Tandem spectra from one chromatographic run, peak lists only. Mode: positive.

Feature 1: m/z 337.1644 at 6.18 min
mz 93.0701 intens 31.2
mz 95.0491 intens 15.1
mz 107.0857 intens 20.5
mz 109.0650 intens 18.5
mz 119.0855 intens 21.2
mz 121.1012 intens 14.8
mz 133.1014 intens 17.4
mz 145.1015 intens 19.6
mz 149.0960 intens 16.6
mz 157.1017 intens 16.9
mz 159.1170 intens 20.2
mz 161.0968 intens 14.5
mz 171.1167 intens 22.0
mz 173.0964 intens 14.2
mz 185.1329 intens 19.9
mz 213.1278 intens 16.1
mz 231.1376 intens 16.4
mz 241.1225 intens 14.3
mz 245.1546 intens 17.3
mz 255.1388 intens 18.1
mz 259.1326 intens 17.0
mz 273.1488 intens 37.9
mz 291.1588 intens 27.5
mz 301.1432 intens 36.5
mz 319.1154 intens 18.3
mz 319.1541 intens 49.9
mz 319.1906 intens 16.5
mz 337.1635 intens 100.0

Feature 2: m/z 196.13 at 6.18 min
mz 113.9637 intens 4.6
mz 150.0915 intens 9.7
mz 150.1277 intens 3.1
mz 178.1228 intens 100.0
mz 196.1334 intens 77.9

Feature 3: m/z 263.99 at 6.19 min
mz 173.0059 intens 18.7
mz 178.9713 intens 13.1
mz 194.9661 intens 3.7
mz 222.9614 intens 100.0
mz 235.9928 intens 4.5
mz 240.9717 intens 24.5
mz 241.1049 intens 15.8

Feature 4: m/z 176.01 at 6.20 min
mz 78.9972 intens 4.2
mz 97.0077 intens 25.7
mz 106.9920 intens 37.9
mz 125.0026 intens 100.0
mz 148.0186 intens 8.2
mz 158.0030 intens 23.7
mz 166.0292 intens 6.3
mz 176.0135 intens 15.8

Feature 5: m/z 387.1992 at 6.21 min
mz 79.0546 intens 2.3
mz 81.0703 intens 2.1
mz 93.0698 intens 3.7
mz 95.0494 intens 2.4
mz 95.0855 intens 2.6
mz 105.0701 intens 2.9
mz 107.0856 intens 3.6
mz 109.0647 intens 1.3
mz 109.1011 intens 1.2
mz 119.0859 intens 2.9
mz 121.0648 intens 2.4
mz 123.0808 intens 2.4
mz 133.1013 intens 3.4
mz 135.0807 intens 2.3
mz 145.1015 intens 2.0
mz 147.0805 intens 1.9
mz 148.9601 intens 3.5
mz 157.1013 intens 2.6
mz 159.0808 intens 2.5
mz 159.1168 intens 2.8
mz 161.0963 intens 2.3
mz 173.0030 intens 2.8
mz 191.0133 intens 2.5
mz 267.1379 intens 2.1
mz 323.1635 intens 2.4
mz 341.1734 intens 1.8
mz 369.1711 intens 3.9
mz 387.1985 intens 100.0

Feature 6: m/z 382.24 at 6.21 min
mz 93.0701 intens 3.7
mz 95.0857 intens 3.8
mz 105.0701 intens 3.7
mz 107.0857 intens 4.6
mz 109.0649 intens 4.9
mz 121.1014 intens 4.5
mz 125.0961 intens 4.5
mz 133.1015 intens 4.6
mz 135.0805 intens 4.3
mz 179.1070 intens 14.3
mz 215.1281 intens 100.0
mz 259.1537 intens 6.2
mz 301.1433 intens 5.2
mz 319.1546 intens 6.5
mz 329.1377 intens 4.8
mz 329.1750 intens 4.6
mz 336.1504 intens 3.2
mz 337.1650 intens 3.9
mz 347.1534 intens 8.7
mz 347.2132 intens 12.8
mz 365.1598 intens 9.7

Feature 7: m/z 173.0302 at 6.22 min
mz 99.0033 intens 11.3
mz 122.0192 intens 66.2
mz 132.0036 intens 20.7
mz 150.0142 intens 100.0
mz 173.0301 intens 3.4

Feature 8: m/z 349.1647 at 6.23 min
mz 93.0698 intens 16.1
mz 105.0699 intens 17.5
mz 107.0856 intens 17.5
mz 119.0858 intens 16.1
mz 123.0806 intens 15.6
mz 133.1014 intens 17.9
mz 143.0855 intens 16.3
mz 145.1012 intens 15.1
mz 157.1017 intens 18.5
mz 159.1171 intens 15.5
mz 161.0963 intens 16.7
mz 173.0958 intens 15.1
mz 197.1330 intens 17.3
mz 211.1126 intens 15.2
mz 222.1375 intens 20.8
mz 225.1287 intens 18.5
mz 229.1227 intens 21.1
mz 243.1375 intens 20.4
mz 257.1536 intens 22.6
mz 267.1384 intens 16.0
mz 271.1330 intens 17.5
mz 285.1486 intens 35.1
mz 303.1589 intens 32.6
mz 313.1433 intens 22.9
mz 313.1799 intens 18.1
mz 331.1539 intens 50.3
mz 331.1914 intens 21.0
mz 349.1636 intens 100.0

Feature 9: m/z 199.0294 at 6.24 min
mz 78.9972 intens 4.2
mz 97.0076 intens 18.7
mz 106.9919 intens 42.5
mz 125.0024 intens 100.0
mz 148.0185 intens 3.4
mz 158.0029 intens 44.9
mz 176.0134 intens 26.7

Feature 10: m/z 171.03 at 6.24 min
mz 78.9973 intens 9.4
mz 97.0077 intens 75.3
mz 102.0130 intens 3.2
mz 120.0237 intens 45.8
mz 130.0080 intens 57.7
mz 148.0186 intens 100.0

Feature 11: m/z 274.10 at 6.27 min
mz 154.9952 intens 3.8
mz 166.9954 intens 89.5
mz 168.9747 intens 13.9
mz 173.0059 intens 28.7
mz 182.9903 intens 100.0
mz 206.0062 intens 3.6
mz 251.0892 intens 80.0

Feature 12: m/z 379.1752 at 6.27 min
mz 93.0698 intens 15.2
mz 95.0856 intens 13.6
mz 107.0857 intens 25.7
mz 109.0649 intens 14.8
mz 119.0855 intens 22.9
mz 121.1013 intens 14.7
mz 123.0805 intens 13.9
mz 133.1013 intens 15.0
mz 135.0805 intens 15.8
mz 145.1014 intens 18.9
mz 157.1012 intens 22.0
mz 161.0961 intens 13.8
mz 171.1171 intens 16.4
mz 173.0963 intens 19.2
mz 187.1124 intens 16.2
mz 227.1430 intens 13.8
mz 252.0682 intens 14.3
mz 255.1388 intens 19.5
mz 269.1536 intens 24.8
mz 273.1484 intens 14.5
mz 287.1638 intens 18.8
mz 297.1479 intens 21.7
mz 301.1436 intens 13.7
mz 315.1589 intens 38.0
mz 333.1698 intens 21.7
mz 343.1542 intens 30.3
mz 361.1649 intens 44.1
mz 379.1735 intens 100.0

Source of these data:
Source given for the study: Pseudonitzschia
MS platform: Q-Exactive
Preparation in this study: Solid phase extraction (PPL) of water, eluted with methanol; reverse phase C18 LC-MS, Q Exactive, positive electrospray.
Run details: setting: coastal seawater site; extract: unfiltered; material: coastal seawater dissolved organic matter
Dataset: Pseudonitzschia Metabolomes
